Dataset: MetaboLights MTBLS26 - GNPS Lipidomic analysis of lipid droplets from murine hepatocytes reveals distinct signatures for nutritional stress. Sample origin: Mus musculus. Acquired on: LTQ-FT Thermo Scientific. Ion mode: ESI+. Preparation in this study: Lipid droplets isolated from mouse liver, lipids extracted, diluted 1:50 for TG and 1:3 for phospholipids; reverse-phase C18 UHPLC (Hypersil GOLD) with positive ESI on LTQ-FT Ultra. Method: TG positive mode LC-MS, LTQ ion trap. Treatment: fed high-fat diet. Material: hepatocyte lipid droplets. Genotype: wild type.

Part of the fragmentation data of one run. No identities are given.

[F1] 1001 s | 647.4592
peak_list <- data.frame(mz_values = c(234.9866, 291.0394, 329.1482, 347.1115, 385.1430, 423.2281, 441.2097, 479.2299, 535.2930, 591.3313, 616.4780, 628.5010, 629.5078),
  intensity_values = c(2, 6, 9, 14, 24, 2, 100, 4, 5, 53, 2, 11, 6))

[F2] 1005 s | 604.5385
peak_list <- data.frame(mz_values = c(149.1201, 151.0350, 163.0427, 165.1426, 177.0663, 247.1657, 248.1767, 263.1648, 264.2527, 265.1955, 266.1746, 319.1790, 321.2379, 322.3792, 323.3635, 339.2528, 340.2688, 529.4592, 530.4839, 547.4331, 585.6000, 586.5240),
  intensity_values = c(11, 5, 7, 5, 4, 27, 5, 4, 19, 100, 20, 5, 17, 4, 3, 29, 8, 12, 7, 3, 3, 5))

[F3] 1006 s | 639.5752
peak_list <- data.frame(mz_values = c(283.2108, 284.2599, 301.1880, 307.3784, 311.2919, 327.1268, 337.3190, 339.1935, 340.2641, 341.3572, 342.3774, 375.1941, 512.6691, 593.4268, 604.0793, 604.6010, 620.7021, 621.5219, 622.5482),
  intensity_values = c(36, 7, 3, 19, 35, 8, 11, 93, 82, 6, 14, 6, 3, 4, 11, 100, 13, 23, 91))

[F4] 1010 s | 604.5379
peak_list <- data.frame(mz_values = c(149.1359, 151.0915, 163.1500, 165.1478, 177.1449, 191.0536, 247.1838, 248.1636, 263.1589, 264.1928, 265.1517, 266.1754, 319.2084, 321.2191, 322.2688, 339.2530, 340.3589, 511.4030, 529.4708, 530.5835, 585.5064, 586.4677),
  intensity_values = c(11, 5, 6, 4, 4, 3, 30, 8, 6, 28, 100, 28, 5, 17, 5, 27, 11, 4, 12, 9, 5, 9))

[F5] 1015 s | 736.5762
peak_list <- data.frame(mz_values = c(183.9681, 185.0832, 186.0508),
  intensity_values = c(100, 27, 12))

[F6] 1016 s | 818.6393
peak_list <- data.frame(mz_values = c(295.2228, 465.1818, 478.3000, 504.5044, 534.4059, 536.4545, 562.2414, 675.4546, 676.0455, 732.7671, 759.4375, 772.4366, 775.6837),
  intensity_values = c(10, 3, 64, 14, 10, 4, 78, 4, 12, 8, 21, 100, 10))

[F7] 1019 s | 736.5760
peak_list <- data.frame(mz_values = c(183.9924, 184.9749, 185.9768),
  intensity_values = c(100, 27, 13))

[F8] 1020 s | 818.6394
peak_list <- data.frame(mz_values = c(184.0465, 290.0805, 436.0483, 463.3636, 477.8182, 478.4364, 526.2728, 534.4545, 562.0740, 562.7273, 713.9091, 758.2728, 759.3508, 772.0000, 772.5895, 775.6028, 790.5886, 800.8693),
  intensity_values = c(9, 16, 17, 4, 4, 78, 3, 3, 18, 3, 4, 5, 22, 4, 100, 27, 10, 8))

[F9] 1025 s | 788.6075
peak_list <- data.frame(mz_values = c(183.9798, 184.9416, 186.1023, 460.5241, 534.5362, 577.5338, 644.5266, 730.3467),
  intensity_values = c(100, 26, 10, 3, 4, 3, 16, 3))

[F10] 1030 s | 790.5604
peak_list <- data.frame(mz_values = c(183.9744, 185.0458, 441.3636, 484.1818, 504.5455, 508.3996, 509.3636, 534.4259, 568.4911, 605.4505, 645.4052, 646.5541, 654.4008, 744.6893, 747.5049, 772.8119, 773.4146),
  intensity_values = c(42, 13, 5, 4, 5, 10, 4, 34, 10, 49, 10, 100, 14, 12, 10, 20, 10))

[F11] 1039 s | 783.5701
peak_list <- data.frame(mz_values = c(600.5444, 723.4610, 724.3900),
  intensity_values = c(11, 18, 100))

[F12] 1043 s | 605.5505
peak_list <- data.frame(mz_values = c(163.1187, 164.9294, 177.0780, 247.1715, 252.3139, 264.2457, 265.1996, 266.3327, 267.2129, 282.3383, 293.2776, 321.1772, 341.3747, 531.5798, 574.3066, 575.5084, 586.4771, 587.4673),
  intensity_values = c(4, 3, 2, 12, 3, 100, 70, 3, 8, 9, 7, 8, 14, 6, 5, 3, 38, 24))

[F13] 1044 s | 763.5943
peak_list <- data.frame(mz_values = c(183.9872, 184.9590, 185.9828, 187.0701, 283.3198, 284.3150, 311.3407, 459.3512, 485.3298, 507.1794, 509.2797, 619.4960),
  intensity_values = c(100, 48, 37, 4, 6, 3, 2, 5, 2, 5, 9, 13))

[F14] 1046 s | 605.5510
peak_list <- data.frame(mz_values = c(149.0746, 151.0608, 163.1817, 165.1780, 247.2591, 249.2634, 264.1962, 265.1980, 267.2184, 282.3156, 293.1098, 321.3454, 323.2994, 340.4215, 341.3853, 531.5255, 574.3720, 586.4347, 587.4420),
  intensity_values = c(5, 3, 3, 4, 14, 2, 100, 65, 7, 8, 8, 7, 2, 8, 13, 7, 4, 32, 27))

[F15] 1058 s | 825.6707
peak_list <- data.frame(mz_values = c(402.0517, 519.7273, 538.8678, 586.4545, 757.6518, 766.9042, 789.4546, 807.5878),
  intensity_values = c(8, 3, 10, 4, 100, 18, 5, 8))

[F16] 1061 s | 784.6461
peak_list <- data.frame(mz_values = c(184.0455, 311.3694, 392.3192, 439.3673, 455.3573, 511.3190, 601.5619, 618.0352, 623.4789, 724.5809, 725.3941, 766.7242, 767.5685),
  intensity_values = c(5, 4, 3, 33, 3, 5, 10, 2, 9, 26, 100, 4, 7))

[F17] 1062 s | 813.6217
peak_list <- data.frame(mz_values = c(184.1127, 185.0603, 208.0450, 426.2284, 463.3623, 506.4075, 509.5374, 529.5416, 533.4446, 568.1879, 606.5301, 628.3707, 630.4954, 632.2562, 632.7692, 633.5024, 649.4116, 669.4710, 715.4777, 726.4585, 755.8277, 795.8310),
  intensity_values = c(100, 6, 18, 3, 3, 2, 13, 5, 3, 4, 6, 4, 3, 11, 5, 7, 2, 21, 7, 30, 3, 3))

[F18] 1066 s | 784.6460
peak_list <- data.frame(mz_values = c(184.1349, 227.2330, 293.2941, 311.2864, 377.0537, 439.3253, 463.4012, 487.1882, 600.4038, 601.4855, 623.4052, 661.3132, 724.4173, 725.4385, 766.8642, 767.4938),
  intensity_values = c(9, 2, 5, 6, 2, 45, 13, 3, 6, 9, 11, 3, 19, 100, 2, 11))

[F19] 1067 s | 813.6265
peak_list <- data.frame(mz_values = c(184.0117, 185.0501, 208.0470, 209.1371, 485.3201, 509.1593, 533.5202, 606.6490, 631.7572, 632.5920, 646.5937, 651.7650, 657.5009, 669.4206, 715.5520, 726.4681, 756.4917),
  intensity_values = c(100, 13, 22, 3, 3, 10, 6, 4, 8, 7, 3, 2, 3, 25, 9, 22, 2))

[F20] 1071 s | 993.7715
peak_list <- data.frame(mz_values = c(267.2735, 283.3051, 285.2462, 293.2567, 311.2779, 364.2849, 390.4033, 648.4138, 650.4863, 673.9785, 674.4840, 676.4001, 925.5042, 958.6349, 976.6688),
  intensity_values = c(7, 3, 3, 3, 3, 11, 16, 28, 3, 7, 100, 5, 2, 3, 37))

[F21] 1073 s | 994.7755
peak_list <- data.frame(mz_values = c(249.1793, 267.1939, 268.1634, 285.3333, 293.3124, 311.2277, 364.4060, 365.2720, 390.3731, 391.3227, 648.4980, 649.5000, 674.4854, 675.4453, 677.6027, 782.7608, 810.0058, 926.4886, 948.0831, 959.5576, 976.6110, 977.5944),
  intensity_values = c(2, 5, 3, 3, 4, 3, 9, 7, 18, 11, 12, 14, 41, 100, 5, 3, 2, 8, 2, 4, 3, 43))

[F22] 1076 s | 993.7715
peak_list <- data.frame(mz_values = c(267.2334, 293.2298, 311.1754, 364.2314, 390.2699, 648.3964, 673.4899, 674.4330, 676.6927, 958.7760, 976.5794),
  intensity_values = c(6, 5, 3, 11, 18, 27, 4, 100, 2, 3, 31))

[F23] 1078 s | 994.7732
peak_list <- data.frame(mz_values = c(267.3112, 285.2455, 293.2149, 311.3789, 364.3389, 365.3082, 390.2624, 391.3419, 648.3503, 649.5623, 674.3911, 675.5303, 693.5481, 926.4088, 959.6829, 976.6478, 977.7223),
  intensity_values = c(10, 4, 2, 2, 11, 7, 17, 7, 17, 30, 54, 100, 3, 8, 2, 9, 47))

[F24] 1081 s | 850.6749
peak_list <- data.frame(mz_values = c(283.3357, 484.2186, 485.5285, 512.4937, 566.1401, 568.2641, 670.6601, 688.4724, 689.6660, 763.5142, 782.3760, 783.0342, 832.6530, 833.8198),
  intensity_values = c(6, 57, 6, 10, 11, 3, 24, 27, 6, 5, 100, 2, 15, 8))

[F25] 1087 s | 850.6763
peak_list <- data.frame(mz_values = c(283.3319, 451.4459, 484.4462, 485.3572, 486.5276, 512.2827, 513.5583, 566.3020, 567.4374, 595.5305, 597.6329, 670.6267, 688.6563, 689.7581, 690.5895, 749.3652, 764.4670, 783.4434, 792.6085, 833.7628, 834.8243, 850.6720),
  intensity_values = c(2, 1, 12, 5, 1, 2, 1, 2, 1, 1, 1, 2, 8, 4, 1, 1, 1, 16, 1, 3, 1, 100))

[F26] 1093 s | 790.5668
peak_list <- data.frame(mz_values = c(183.9902, 186.1310, 351.2749, 352.3116, 439.3815, 440.3700, 461.3825, 462.3952, 463.4348, 485.3578, 486.5452, 509.3627, 510.4428, 511.4460, 512.4677, 533.3397, 534.3329, 605.5564, 623.5206, 624.4874, 645.4379, 646.4726),
  intensity_values = c(20, 3, 29, 10, 8, 6, 31, 24, 3, 8, 7, 10, 16, 4, 3, 72, 62, 19, 12, 7, 59, 100))

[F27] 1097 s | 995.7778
peak_list <- data.frame(mz_values = c(265.0303, 267.2130, 268.1228, 285.3037, 286.1448, 293.3553, 364.2483, 365.3713, 366.3991, 390.3308, 391.3578, 392.3114, 648.4883, 649.3742, 650.3769, 652.5803, 674.4640, 675.4524, 676.4445, 927.1124, 960.6765, 978.6021),
  intensity_values = c(4, 8, 13, 5, 5, 3, 14, 10, 5, 15, 14, 3, 10, 33, 21, 3, 17, 100, 100, 4, 5, 84))

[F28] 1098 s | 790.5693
peak_list <- data.frame(mz_values = c(184.0481, 184.9715, 351.1510, 352.3802, 439.3542, 440.3871, 461.3607, 462.3182, 485.3975, 486.3581, 507.2868, 509.3651, 510.3525, 511.4781, 512.3538, 533.2942, 534.3085, 605.5518, 623.4766, 624.4661, 645.4236, 646.5465),
  intensity_values = c(16, 5, 45, 13, 16, 7, 32, 21, 8, 7, 2, 12, 13, 8, 5, 90, 71, 11, 6, 11, 86, 100))

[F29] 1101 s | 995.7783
peak_list <- data.frame(mz_values = c(267.2541, 268.1765, 285.2722, 293.2073, 294.0850, 310.2377, 312.2636, 364.3620, 365.3879, 366.3327, 390.3578, 391.2950, 392.3177, 648.4021, 649.4640, 650.4678, 674.4656, 675.4079, 676.4403, 960.7896, 977.8032, 978.6501),
  intensity_values = c(4, 11, 4, 4, 4, 4, 4, 13, 14, 4, 16, 15, 11, 12, 33, 35, 35, 91, 100, 8, 6, 73))

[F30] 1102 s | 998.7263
peak_list <- data.frame(mz_values = c(670.4377, 674.4050, 695.9888, 696.5148),
  intensity_values = c(38, 2, 20, 100))

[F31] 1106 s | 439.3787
peak_list <- data.frame(mz_values = c(109.0430, 111.0670, 122.9881, 125.0349, 126.9342, 137.1306, 151.0427, 165.1871, 178.9670, 239.0197, 257.1862, 302.9517, 370.9935, 383.1916, 392.8334, 421.2091, 422.1404),
  intensity_values = c(52, 9, 26, 8, 100, 15, 7, 6, 3, 76, 4, 2, 8, 7, 5, 10, 4))

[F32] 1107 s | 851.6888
peak_list <- data.frame(mz_values = c(283.2729, 439.4599, 485.5455, 494.4184, 495.5455, 512.0909, 547.5080, 567.3347, 631.5455, 671.8687, 672.7273, 688.7506, 689.6763, 763.9606, 764.7286, 773.4983, 782.5915, 783.5677, 792.0443, 804.7273, 805.8182, 833.4438),
  intensity_values = c(35, 21, 5, 15, 5, 5, 12, 37, 5, 21, 5, 30, 34, 14, 17, 22, 12, 100, 10, 5, 6, 20))

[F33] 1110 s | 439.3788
peak_list <- data.frame(mz_values = c(108.9653, 123.0600, 125.0885, 126.9594, 137.1313, 139.0389, 151.1392, 165.0918, 179.1586, 221.0345, 239.0922, 295.3614, 333.3171, 370.9212, 383.1695, 392.8376, 420.9224, 421.4229, 423.1703),
  intensity_values = c(48, 33, 9, 100, 18, 4, 15, 7, 4, 15, 88, 3, 3, 7, 9, 5, 5, 3, 4))

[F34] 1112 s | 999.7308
peak_list <- data.frame(mz_values = c(390.2754, 670.4214, 671.4971, 674.4664, 696.4516, 697.4722),
  intensity_values = c(2, 38, 23, 3, 100, 76))

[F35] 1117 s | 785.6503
peak_list <- data.frame(mz_values = c(184.1315, 201.1423, 216.1844, 267.3172, 269.2513, 291.3220, 293.1917, 294.2454, 311.1578, 312.3301, 313.3333, 390.4709, 439.3558, 440.3984, 463.1727, 511.4920, 512.4785, 623.4211, 624.5376, 726.4319, 750.3574, 768.4741),
  intensity_values = c(5, 5, 3, 5, 5, 4, 11, 4, 27, 15, 4, 4, 100, 95, 5, 9, 16, 4, 30, 5, 4, 52))

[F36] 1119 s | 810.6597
peak_list <- data.frame(mz_values = c(184.0387, 311.3534, 463.4125, 465.4562, 489.4572, 511.3259, 627.4080, 630.5461, 649.4611, 750.9837, 751.4921, 793.6031),
  intensity_values = c(22, 5, 2, 42, 4, 7, 9, 7, 9, 18, 100, 14))

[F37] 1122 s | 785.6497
peak_list <- data.frame(mz_values = c(184.1320, 211.1680, 293.1667, 294.3440, 311.1780, 312.2691, 313.1964, 367.3672, 439.3237, 440.3010, 506.6759, 511.3791, 512.3818, 568.5481, 623.5596, 624.5427, 726.4986, 767.9017, 768.5666),
  intensity_values = c(5, 3, 8, 10, 24, 7, 11, 3, 87, 100, 2, 9, 12, 3, 4, 20, 9, 4, 39))

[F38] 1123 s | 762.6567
peak_list <- data.frame(mz_values = c(184.0364, 185.1298, 440.5060, 441.3188, 496.6820, 745.6452),
  intensity_values = c(100, 15, 3, 3, 2, 11))

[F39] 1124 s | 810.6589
peak_list <- data.frame(mz_values = c(184.0604, 293.2172, 311.2337, 430.0451, 465.3857, 497.0349, 575.7786, 627.5697, 630.3580, 724.2327, 751.3667, 793.4090),
  intensity_values = c(19, 3, 6, 3, 27, 2, 3, 6, 9, 2, 100, 12))

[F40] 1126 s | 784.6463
peak_list <- data.frame(mz_values = c(201.1297, 227.0007, 251.2287, 293.1287, 311.1400, 313.2731, 439.3190, 511.3468, 623.5370, 725.4266, 767.5162),
  intensity_values = c(2, 3, 2, 11, 17, 3, 100, 15, 16, 3, 22))

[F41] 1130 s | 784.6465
peak_list <- data.frame(mz_values = c(239.0844, 293.1168, 311.1705, 313.1563, 439.2814, 511.3330, 623.3420, 767.5209),
  intensity_values = c(2, 13, 17, 5, 100, 16, 17, 18))

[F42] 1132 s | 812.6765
peak_list <- data.frame(mz_values = c(184.0923, 195.2309, 207.9549, 311.1216, 338.1377, 339.3253, 465.3197, 467.3565, 511.4867, 513.4526, 605.4771, 623.5902, 650.4139, 651.3701, 714.5787, 725.4785, 753.3090, 753.8214, 795.9628, 796.7804),
  intensity_values = c(100, 4, 17, 11, 6, 5, 5, 25, 11, 8, 12, 3, 5, 13, 12, 17, 4, 6, 4, 4))

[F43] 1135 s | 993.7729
peak_list <- data.frame(mz_values = c(267.2732, 283.1592, 285.2194, 293.2304, 311.1530, 364.3030, 390.2768, 647.4374, 648.4371, 673.4696, 674.4437, 958.6342, 976.6038),
  intensity_values = c(7, 2, 4, 4, 3, 10, 19, 2, 31, 6, 100, 3, 29))

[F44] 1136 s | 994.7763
peak_list <- data.frame(mz_values = c(265.1865, 267.1705, 285.1694, 293.2374, 311.1946, 364.2445, 365.2774, 390.2639, 391.2733, 648.3795, 649.4644, 650.5071, 674.4232, 675.4092, 958.6014, 976.5790, 977.6239),
  intensity_values = c(2, 9, 4, 4, 3, 14, 2, 23, 4, 31, 8, 2, 100, 33, 3, 28, 16))

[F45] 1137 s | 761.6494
peak_list <- data.frame(mz_values = c(183.9339, 184.9970, 288.3150, 439.4170, 440.4187, 464.3289, 487.4169, 488.3531, 505.2299, 600.3564, 628.5831, 675.5834, 743.3135, 744.5121),
  intensity_values = c(100, 18, 3, 13, 7, 3, 3, 8, 4, 6, 3, 3, 4, 21))

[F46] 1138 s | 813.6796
peak_list <- data.frame(mz_values = c(184.0594, 185.0037, 207.9125, 313.3204, 338.1818, 466.4532, 467.2033, 468.3816, 492.4973, 516.4117, 517.5455, 525.7672, 573.7273, 601.3636, 605.9553, 606.7695, 627.6780, 652.8703, 753.0919, 754.0008, 754.5162, 796.5216),
  intensity_values = c(100, 23, 43, 8, 3, 12, 9, 43, 9, 9, 3, 7, 4, 4, 6, 8, 6, 7, 16, 6, 39, 34))

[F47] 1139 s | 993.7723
peak_list <- data.frame(mz_values = c(267.1633, 285.1440, 293.2820, 311.1910, 364.2116, 390.2422, 648.4114, 673.4546, 674.4225, 676.4205, 958.5995, 976.6302),
  intensity_values = c(9, 4, 4, 3, 12, 19, 28, 5, 100, 3, 2, 28))

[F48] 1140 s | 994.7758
peak_list <- data.frame(mz_values = c(265.1698, 267.1955, 269.3128, 285.1573, 293.1146, 311.1719, 364.2527, 390.2596, 391.2569, 648.4032, 649.4846, 674.4222, 675.4687, 676.4762, 976.5884, 977.5553),
  intensity_values = c(2, 9, 2, 4, 3, 4, 13, 18, 2, 32, 6, 100, 26, 4, 26, 16))

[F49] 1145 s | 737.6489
peak_list <- data.frame(mz_values = c(438.1972, 439.5055, 440.4514, 463.4205, 464.5180, 465.2273, 466.4002, 469.4936, 575.5425, 576.5076, 593.6364, 669.4546, 702.5341, 720.3102),
  intensity_values = c(25, 14, 17, 26, 48, 14, 12, 14, 31, 100, 5, 5, 18, 35))

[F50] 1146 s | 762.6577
peak_list <- data.frame(mz_values = c(184.0092, 270.2726, 440.4586, 441.3661, 463.5350, 465.4167, 489.4658, 524.4429, 601.3587, 745.5953),
  intensity_values = c(100, 2, 11, 10, 7, 6, 3, 2, 17, 25))

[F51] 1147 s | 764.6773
peak_list <- data.frame(mz_values = c(184.0000, 201.1818, 283.1401, 313.3145, 461.4087, 509.3031, 620.4167, 621.5822, 730.5455, 744.3636),
  intensity_values = c(3, 3, 8, 10, 40, 58, 6, 100, 3, 3))

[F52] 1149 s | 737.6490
peak_list <- data.frame(mz_values = c(184.2257, 263.2727, 437.1818, 439.4428, 463.5023, 464.4082, 576.5538, 613.4545, 720.4101),
  intensity_values = c(10, 4, 6, 29, 38, 41, 100, 5, 14))

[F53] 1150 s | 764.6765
peak_list <- data.frame(mz_values = c(184.0127, 185.2220, 313.2319, 327.3636, 439.4031, 461.3989, 509.3637, 621.4081, 622.1818, 623.0000, 626.6364, 649.0000, 666.6364),
  intensity_values = c(63, 8, 8, 5, 9, 17, 100, 40, 4, 4, 4, 4, 3))

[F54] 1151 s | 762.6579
peak_list <- data.frame(mz_values = c(184.0690, 184.9107, 203.2191, 269.1826, 288.0493, 289.2313, 439.3812, 440.3896, 441.3790, 463.4016, 465.3879, 489.4398, 498.4688, 601.5205, 745.3641),
  intensity_values = c(100, 3, 3, 2, 4, 3, 10, 12, 4, 15, 14, 5, 2, 36, 24))

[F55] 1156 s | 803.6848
peak_list <- data.frame(mz_values = c(439.4416, 463.4056, 465.5455, 477.4546, 533.4091, 547.3607, 575.7075, 645.7273, 743.7181, 757.5699, 760.6267, 784.2202, 785.5455),
  intensity_values = c(28, 27, 6, 5, 11, 19, 33, 5, 24, 100, 26, 21, 8))

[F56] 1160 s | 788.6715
peak_list <- data.frame(mz_values = c(183.9711, 287.2071, 465.3907, 466.4423, 467.3821, 489.5178, 515.4141, 524.4542, 627.5197, 770.5170, 771.5624),
  intensity_values = c(100, 3, 6, 5, 13, 3, 2, 2, 11, 3, 17))

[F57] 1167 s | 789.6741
peak_list <- data.frame(mz_values = c(183.9873, 184.9643, 288.2917, 466.3248, 467.3710, 468.4661, 533.3013, 628.5659, 772.4932),
  intensity_values = c(100, 12, 3, 3, 4, 5, 2, 5, 13))

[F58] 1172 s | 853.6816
peak_list <- data.frame(mz_values = c(343.3390, 363.0000, 429.3636, 465.5010, 497.3636, 513.2247, 523.2849, 541.2728, 568.0435, 579.4073, 589.8182, 597.5201, 625.3098, 741.5966, 757.4984, 767.6364, 771.4108, 785.5547, 818.5851, 835.7187),
  intensity_values = c(21, 5, 4, 12, 4, 8, 17, 4, 9, 13, 4, 100, 9, 9, 11, 6, 9, 25, 15, 95))

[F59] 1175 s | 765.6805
peak_list <- data.frame(mz_values = c(201.1530, 313.3691, 327.1335, 439.4097, 461.3180, 466.4015, 487.3578, 509.3014, 599.7066, 621.4504),
  intensity_values = c(3, 8, 8, 12, 31, 2, 3, 100, 7, 88))

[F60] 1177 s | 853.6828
peak_list <- data.frame(mz_values = c(283.2556, 519.4103, 553.2728, 555.5455, 561.4545, 570.3636, 571.8650, 579.8320, 597.4888, 599.5476, 657.6833, 713.0455, 737.6892, 766.8182, 785.5289, 835.7324),
  intensity_values = c(36, 5, 3, 3, 3, 3, 11, 12, 100, 18, 6, 6, 7, 3, 12, 34))

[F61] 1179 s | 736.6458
peak_list <- data.frame(mz_values = c(201.0214, 263.1910, 437.2857, 439.3165, 463.2900, 465.3064, 575.4232, 701.5968, 719.4245),
  intensity_values = c(2, 3, 12, 60, 84, 26, 100, 2, 10))

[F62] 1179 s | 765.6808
peak_list <- data.frame(mz_values = c(184.0488, 313.3570, 327.2655, 439.3616, 461.3405, 464.3163, 466.4712, 487.4540, 509.3052, 599.4643, 604.5564, 621.3951),
  intensity_values = c(3, 12, 9, 7, 27, 2, 3, 3, 100, 12, 7, 73))

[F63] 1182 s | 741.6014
peak_list <- data.frame(mz_values = c(437.3632, 439.3551, 459.2540, 461.3041, 463.2915, 465.3058, 485.2928, 487.3514, 575.4384, 596.9319, 597.4383),
  intensity_values = c(2, 8, 12, 32, 14, 3, 98, 18, 31, 4, 100))
